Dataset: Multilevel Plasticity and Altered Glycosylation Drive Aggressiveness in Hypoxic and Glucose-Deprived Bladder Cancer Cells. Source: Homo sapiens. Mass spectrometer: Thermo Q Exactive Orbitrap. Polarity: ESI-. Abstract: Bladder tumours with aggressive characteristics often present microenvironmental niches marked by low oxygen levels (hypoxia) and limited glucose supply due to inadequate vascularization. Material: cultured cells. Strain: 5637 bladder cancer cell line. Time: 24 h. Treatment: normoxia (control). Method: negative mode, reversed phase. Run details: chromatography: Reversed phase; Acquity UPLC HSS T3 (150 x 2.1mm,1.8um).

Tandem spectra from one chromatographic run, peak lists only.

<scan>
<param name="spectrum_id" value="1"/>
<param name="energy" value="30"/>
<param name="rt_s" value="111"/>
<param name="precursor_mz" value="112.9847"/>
<masses>68.9945 112.9848</masses>
<heights>100 3</heights>
</scan>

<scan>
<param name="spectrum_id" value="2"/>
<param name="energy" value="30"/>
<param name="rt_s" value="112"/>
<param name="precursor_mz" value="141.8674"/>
<masses>52.6048 54.4690 56.1727 56.4050 57.3333 66.1461 86.5750 112.9221 123.9013 141.8676</masses>
<heights>3 3 3 3 3 3 4 4 17 100</heights>
</scan>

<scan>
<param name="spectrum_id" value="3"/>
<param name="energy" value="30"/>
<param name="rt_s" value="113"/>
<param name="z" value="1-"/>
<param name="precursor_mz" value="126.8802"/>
<masses>60.6380 66.3760 66.5478 80.7398 82.9883 90.4720 106.5563 126.8804</masses>
<heights>3 3 3 3 6 3 3 100</heights>
</scan>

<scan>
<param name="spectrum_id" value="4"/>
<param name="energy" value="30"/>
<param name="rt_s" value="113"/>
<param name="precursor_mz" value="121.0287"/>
<masses>61.9870 67.9761 70.0814 93.0333 121.0286</masses>
<heights>6 4 3 16 100</heights>
</scan>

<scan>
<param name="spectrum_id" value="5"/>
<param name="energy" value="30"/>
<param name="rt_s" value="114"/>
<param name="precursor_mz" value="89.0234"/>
<masses>59.0126 59.5204 87.0079 87.4690 89.0233</masses>
<heights>3 2 3 2 100</heights>
</scan>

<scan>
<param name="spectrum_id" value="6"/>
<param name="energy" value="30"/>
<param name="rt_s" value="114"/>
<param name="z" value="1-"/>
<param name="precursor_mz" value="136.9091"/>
<masses>59.9585 66.0748 77.9757 87.9244 92.9189 93.0336 98.0438 108.0208 108.9372</masses>
<heights>2 2 2 3 100 11 2 4 2</heights>
</scan>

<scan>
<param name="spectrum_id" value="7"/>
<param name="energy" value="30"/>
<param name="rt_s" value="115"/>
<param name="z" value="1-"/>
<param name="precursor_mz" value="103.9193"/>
<masses>51.2925 51.7017 73.2744 86.6287 103.9193</masses>
<heights>2 3 2 3 100</heights>
</scan>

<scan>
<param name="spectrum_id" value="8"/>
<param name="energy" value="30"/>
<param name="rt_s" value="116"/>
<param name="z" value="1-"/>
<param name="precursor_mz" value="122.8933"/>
<masses>78.9969 87.9240 94.9921 95.0129 122.8933</masses>
<heights>74 25 18 13 100</heights>
</scan>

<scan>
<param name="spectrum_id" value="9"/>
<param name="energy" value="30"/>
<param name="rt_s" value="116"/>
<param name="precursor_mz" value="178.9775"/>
<masses>90.9231 90.9971 134.9873 165.2112 178.9775</masses>
<heights>1 70 100 1 12</heights>
</scan>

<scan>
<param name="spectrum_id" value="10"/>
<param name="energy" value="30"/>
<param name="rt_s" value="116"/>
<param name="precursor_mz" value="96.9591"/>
<masses>78.9579 79.9562 96.9591</masses>
<heights>100 3 56</heights>
</scan>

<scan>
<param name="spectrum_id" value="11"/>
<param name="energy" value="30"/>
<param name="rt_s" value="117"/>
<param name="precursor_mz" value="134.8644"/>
<masses>90.9235 90.9970 91.9219 92.0245 94.9920 96.9687 103.9194 134.8646</masses>
<heights>4 19 3 27 2 4 2 100</heights>
</scan>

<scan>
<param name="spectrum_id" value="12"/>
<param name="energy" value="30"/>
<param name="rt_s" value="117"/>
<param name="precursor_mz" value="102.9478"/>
<masses>54.2528 59.0127 64.6931 73.3090 82.6396 87.9242</masses>
<heights>13 17 15 13 13 100</heights>
</scan>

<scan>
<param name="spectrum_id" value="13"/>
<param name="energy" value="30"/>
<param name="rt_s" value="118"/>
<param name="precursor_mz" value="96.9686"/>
<masses>78.9579 79.9562 96.9683</masses>
<heights>100 3 12</heights>
</scan>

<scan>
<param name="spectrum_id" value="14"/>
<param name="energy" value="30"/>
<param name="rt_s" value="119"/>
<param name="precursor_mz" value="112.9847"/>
<masses>68.9945 112.9847</masses>
<heights>100 3</heights>
</scan>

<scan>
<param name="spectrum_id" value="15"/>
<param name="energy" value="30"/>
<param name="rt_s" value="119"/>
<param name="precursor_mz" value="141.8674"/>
<masses>51.7597 58.6348 72.5119 80.9749 92.6279 119.3080 119.6124 123.9014 141.8674</masses>
<heights>5 6 5 6 14 6 6 38 100</heights>
</scan>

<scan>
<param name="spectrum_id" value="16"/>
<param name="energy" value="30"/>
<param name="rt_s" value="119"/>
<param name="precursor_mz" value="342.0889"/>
<masses>87.9242 102.9226 103.9196 116.0499 125.9488 126.9471 134.0465 206.8409</masses>
<heights>9 12 17 7 6 6 100 6</heights>
</scan>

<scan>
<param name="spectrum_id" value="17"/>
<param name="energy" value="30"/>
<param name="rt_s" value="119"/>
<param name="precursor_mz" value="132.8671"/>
<masses>71.0123 88.0392 96.9685 115.0023 132.8672</masses>
<heights>8 11 14 9 100</heights>
</scan>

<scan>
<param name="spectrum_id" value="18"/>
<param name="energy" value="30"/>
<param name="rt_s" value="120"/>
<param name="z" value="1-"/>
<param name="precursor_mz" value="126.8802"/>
<masses>51.0441 57.0555 81.0332 83.0493 126.8803</masses>
<heights>3 3 4 4 100</heights>
</scan>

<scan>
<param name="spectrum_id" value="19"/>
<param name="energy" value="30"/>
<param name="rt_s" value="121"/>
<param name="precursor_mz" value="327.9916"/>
<masses>63.9946 72.0079 90.9706 116.0502 125.0145 127.9658 128.1663 140.0333 162.0563 165.2157 173.9714 181.0068 198.0332 233.9648 327.9919</masses>
<heights>5 11 7 8 5 100 5 5 10 10 59 29 30 13 81</heights>
</scan>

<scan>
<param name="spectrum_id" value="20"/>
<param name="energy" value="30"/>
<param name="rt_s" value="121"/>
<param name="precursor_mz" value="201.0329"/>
<masses>54.0496 61.9871 72.0079 73.0111 115.1473 116.0494 118.0650 127.0126 128.0156 138.9645 139.0127 140.0161 154.9589 162.0556 165.1701 165.2095 170.2217 173.1793 182.9545 183.0028 184.0066 201.0332</masses>
<heights>3 7 71 4 3 9 7 58 9 8 36 15 35 9 4 7 4 4 19 100 46 6</heights>
</scan>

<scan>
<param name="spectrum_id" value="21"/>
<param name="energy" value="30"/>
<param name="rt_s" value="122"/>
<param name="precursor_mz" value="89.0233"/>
<masses>58.1701 64.8548 83.1210 87.0074 89.0233</masses>
<heights>2 2 2 3 100</heights>
</scan>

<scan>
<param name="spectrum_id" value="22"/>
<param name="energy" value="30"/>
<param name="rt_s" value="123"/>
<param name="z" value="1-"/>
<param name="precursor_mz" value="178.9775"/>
<masses>90.9970 104.9271 134.9872 178.9774</masses>
<heights>71 1 100 11</heights>
</scan>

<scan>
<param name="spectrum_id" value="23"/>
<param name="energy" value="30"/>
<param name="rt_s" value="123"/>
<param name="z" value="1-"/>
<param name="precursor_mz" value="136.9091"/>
<masses>87.9241 92.9190 93.0335 108.0213</masses>
<heights>2 100 23 3</heights>
</scan>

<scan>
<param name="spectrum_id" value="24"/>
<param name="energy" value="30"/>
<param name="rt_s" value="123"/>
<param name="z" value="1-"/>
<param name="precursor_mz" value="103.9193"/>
<masses>54.7130 55.6798 55.6825 61.2992 87.9241 91.4877 92.6283 103.9193</masses>
<heights>2 3 2 2 4 2 3 100</heights>
</scan>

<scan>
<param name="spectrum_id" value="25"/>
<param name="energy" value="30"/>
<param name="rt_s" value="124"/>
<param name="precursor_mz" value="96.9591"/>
<masses>78.9579 79.9561 96.9591</masses>
<heights>100 3 62</heights>
</scan>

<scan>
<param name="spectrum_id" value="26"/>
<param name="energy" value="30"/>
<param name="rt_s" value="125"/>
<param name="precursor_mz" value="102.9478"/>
<masses>56.4714 59.0124 59.7382 78.3474 87.9242</masses>
<heights>14 19 12 13 100</heights>
</scan>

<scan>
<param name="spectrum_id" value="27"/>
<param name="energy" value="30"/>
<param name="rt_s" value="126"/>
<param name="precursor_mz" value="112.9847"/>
<masses>68.9946 112.9849</masses>
<heights>100 3</heights>
</scan>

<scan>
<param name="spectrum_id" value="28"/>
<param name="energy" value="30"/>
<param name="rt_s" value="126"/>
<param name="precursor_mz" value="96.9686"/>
<masses>78.9579 79.9562 96.9683</masses>
<heights>100 3 12</heights>
</scan>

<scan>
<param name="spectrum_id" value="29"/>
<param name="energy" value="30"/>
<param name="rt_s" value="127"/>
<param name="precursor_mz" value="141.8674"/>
<masses>51.3580 53.1949 53.3910 57.5665 86.7526 110.5915 123.9013 141.8676</masses>
<heights>4 4 3 4 4 5 25 100</heights>
</scan>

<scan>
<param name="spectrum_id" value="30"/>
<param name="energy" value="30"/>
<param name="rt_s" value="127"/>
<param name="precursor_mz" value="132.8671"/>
<masses>71.0126 88.0393 96.9687 115.0030 132.8672</masses>
<heights>3 5 9 9 100</heights>
</scan>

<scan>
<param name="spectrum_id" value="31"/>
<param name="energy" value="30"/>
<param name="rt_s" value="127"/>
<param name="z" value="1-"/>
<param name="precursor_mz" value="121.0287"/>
<masses>61.9869 70.0513 85.9032 93.0335 121.0286</masses>
<heights>6 4 4 7 100</heights>
</scan>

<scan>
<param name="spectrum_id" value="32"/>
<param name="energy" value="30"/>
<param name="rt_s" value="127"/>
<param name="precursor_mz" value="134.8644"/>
<masses>65.0289 90.9235 90.9971 92.0244 134.8646</masses>
<heights>2 4 19 18 100</heights>
</scan>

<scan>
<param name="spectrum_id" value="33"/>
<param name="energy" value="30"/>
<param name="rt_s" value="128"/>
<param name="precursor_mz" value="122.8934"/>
<masses>78.9967 79.0085 79.0165 87.9247 94.9921 122.8932</masses>
<heights>65 8 9 14 16 100</heights>
</scan>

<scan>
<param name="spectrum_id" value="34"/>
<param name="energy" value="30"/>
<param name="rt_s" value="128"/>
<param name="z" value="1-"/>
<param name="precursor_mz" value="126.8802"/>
<masses>83.0490 126.8802</masses>
<heights>7 100</heights>
</scan>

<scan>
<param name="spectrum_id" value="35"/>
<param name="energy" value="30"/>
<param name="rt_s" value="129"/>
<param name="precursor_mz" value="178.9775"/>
<masses>90.9971 104.9270 134.9873 165.2091 178.9774</masses>
<heights>71 4 100 1 9</heights>
</scan>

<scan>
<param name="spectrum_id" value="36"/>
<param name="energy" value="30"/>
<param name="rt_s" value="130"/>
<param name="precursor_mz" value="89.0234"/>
<masses>50.3408 51.4887 54.6190 59.4038 67.1321 71.0125 79.1672 89.0234</masses>
<heights>2 2 2 2 2 3 2 100</heights>
</scan>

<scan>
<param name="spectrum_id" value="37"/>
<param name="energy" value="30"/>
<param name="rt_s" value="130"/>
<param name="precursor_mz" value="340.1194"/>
<masses>61.9871 102.0616 107.0103 165.2015 165.2131 167.0906</masses>
<heights>100 3 4 4 5 4</heights>
</scan>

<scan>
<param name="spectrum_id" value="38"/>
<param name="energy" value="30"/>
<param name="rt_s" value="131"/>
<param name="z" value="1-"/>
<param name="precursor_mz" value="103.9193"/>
<masses>61.7582 82.9653 87.9242 91.5804 103.9192</masses>
<heights>2 2 5 2 100</heights>
</scan>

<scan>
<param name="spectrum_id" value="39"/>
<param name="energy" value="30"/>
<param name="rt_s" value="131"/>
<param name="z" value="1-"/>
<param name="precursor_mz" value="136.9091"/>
<masses>87.9244 92.9190 93.0336 108.0204</masses>
<heights>3 100 24 4</heights>
</scan>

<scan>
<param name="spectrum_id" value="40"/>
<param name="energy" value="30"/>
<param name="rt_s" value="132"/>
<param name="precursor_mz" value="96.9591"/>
<masses>78.9579 79.9562 96.9591</masses>
<heights>100 4 65</heights>
</scan>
